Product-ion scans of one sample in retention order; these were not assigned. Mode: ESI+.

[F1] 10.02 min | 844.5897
99.083 : 2
115.075 : 1
117.092 : 4
157.105 : 2
157.121 : 2
175.135 : 4
186.126 : 3
233.175 : 1
244.166 : 2
273.194 : 2
313.201 : 1
331.211 : 2
389.254 : 5
447.297 : 5
448.302 : 2
505.339 : 4
506.344 : 2
563.382 : 4
564.381 : 2
621.420 : 5
622.424 : 2
679.465 : 4
680.470 : 2
737.507 : 4
738.508 : 2
795.549 : 3
796.555 : 2
844.589 : 100

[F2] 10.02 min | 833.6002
99.082 : 31
108.087 : 19
115.076 : 54
117.092 : 100
157.105 : 32
157.122 : 41
175.133 : 94
186.125 : 37
233.175 : 61
291.219 : 23
331.207 : 28
389.256 : 74
390.258 : 17
447.296 : 63
448.302 : 17
505.339 : 82
506.343 : 20
561.364 : 35
563.378 : 71
564.386 : 22
621.422 : 80
622.422 : 19
679.462 : 58
680.469 : 38
737.505 : 43
738.510 : 24
795.551 : 40
796.557 : 21

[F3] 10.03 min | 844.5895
99.082 : 2
115.076 : 2
117.092 : 6
157.104 : 3
157.121 : 3
175.134 : 4
186.124 : 3
215.145 : 2
233.176 : 2
244.166 : 1
313.199 : 1
371.244 : 1
389.254 : 5
390.257 : 2
447.296 : 6
448.299 : 2
505.336 : 6
506.344 : 2
563.378 : 6
564.380 : 1
621.421 : 6
622.426 : 2
679.466 : 5
680.469 : 2
737.508 : 4
738.512 : 2
795.546 : 3
844.589 : 100

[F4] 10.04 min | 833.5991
87.046 : 20
99.082 : 32
108.087 : 18
115.076 : 44
117.092 : 100
157.106 : 32
157.124 : 37
175.133 : 83
186.125 : 51
233.177 : 44
331.210 : 26
371.240 : 17
389.253 : 58
445.280 : 22
447.295 : 77
503.321 : 22
505.337 : 59
506.341 : 19
561.361 : 17
563.380 : 53
564.378 : 18
621.423 : 57
622.427 : 25
679.467 : 45
680.469 : 19
737.507 : 42
738.510 : 24
795.549 : 33

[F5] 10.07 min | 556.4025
79.066 : 11
87.046 : 17
97.103 : 9
108.088 : 18
115.077 : 15
117.095 : 24
157.124 : 18
166.130 : 10
175.133 : 27
250.254 : 8
254.285 : 11
262.255 : 40
263.259 : 35
264.263 : 10
266.286 : 29
267.292 : 8
284.296 : 100
285.301 : 15
302.306 : 23
331.205 : 10
411.364 : 21
447.264 : 9
447.296 : 11
505.336 : 23
520.512 : 57
521.516 : 21
538.524 : 58
539.524 : 35

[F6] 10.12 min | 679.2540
243.100 : 2
337.107 : 52
338.109 : 14
365.138 : 100
366.141 : 24
367.146 : 3
677.473 : 2

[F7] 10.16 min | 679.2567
243.103 : 2
337.107 : 52
338.106 : 7
339.115 : 3
365.138 : 100
366.087 : 2
366.142 : 26
367.143 : 3
677.469 : 3

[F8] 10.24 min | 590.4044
154.061 : 2
155.080 : 3
174.073 : 3
175.073 : 4
175.134 : 2
203.094 : 4
209.032 : 3
232.116 : 3
247.052 : 2
249.064 : 3
251.057 : 3
261.136 : 3
262.134 : 2
305.096 : 2
307.106 : 3
313.200 : 3
331.211 : 2
389.255 : 2
409.267 : 3
438.286 : 2
447.295 : 3
467.314 : 2
481.229 : 2
503.323 : 2
505.338 : 5
506.339 : 2
563.385 : 3
590.405 : 100

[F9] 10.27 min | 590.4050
99.082 : 4
115.077 : 3
117.092 : 5
155.079 : 2
174.074 : 6
175.071 : 3
204.091 : 2
209.036 : 4
232.114 : 2
247.048 : 5
249.061 : 5
251.060 : 5
261.136 : 3
262.135 : 2
307.104 : 3
365.156 : 3
389.251 : 5
409.268 : 2
423.183 : 2
438.288 : 2
447.297 : 5
467.815 : 2
481.227 : 2
505.336 : 7
539.270 : 2
563.383 : 7
588.722 : 2
590.404 : 100

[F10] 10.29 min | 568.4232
87.046 : 21
99.082 : 19
101.061 : 5
108.086 : 5
115.076 : 10
116.080 : 5
117.091 : 37
137.107 : 4
157.123 : 13
175.134 : 14
233.173 : 4
262.260 : 9
282.280 : 10
311.317 : 4
411.363 : 100
412.368 : 19
565.336 : 4

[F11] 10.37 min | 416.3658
123.080 : 8
150.069 : 29
151.076 : 100
152.085 : 9
164.080 : 7
191.106 : 20
192.116 : 6
205.122 : 5
414.329 : 7
416.371 : 24

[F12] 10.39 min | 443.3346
441.325 : 7
443.335 : 100

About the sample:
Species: Homo sapiens
MS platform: maXis
Preparation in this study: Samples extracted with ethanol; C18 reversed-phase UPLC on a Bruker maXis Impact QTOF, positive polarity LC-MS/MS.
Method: C18 RP-UPLC maXis Impact positive mode
Material: feces
Clinical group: healthy late preterm infant
Repository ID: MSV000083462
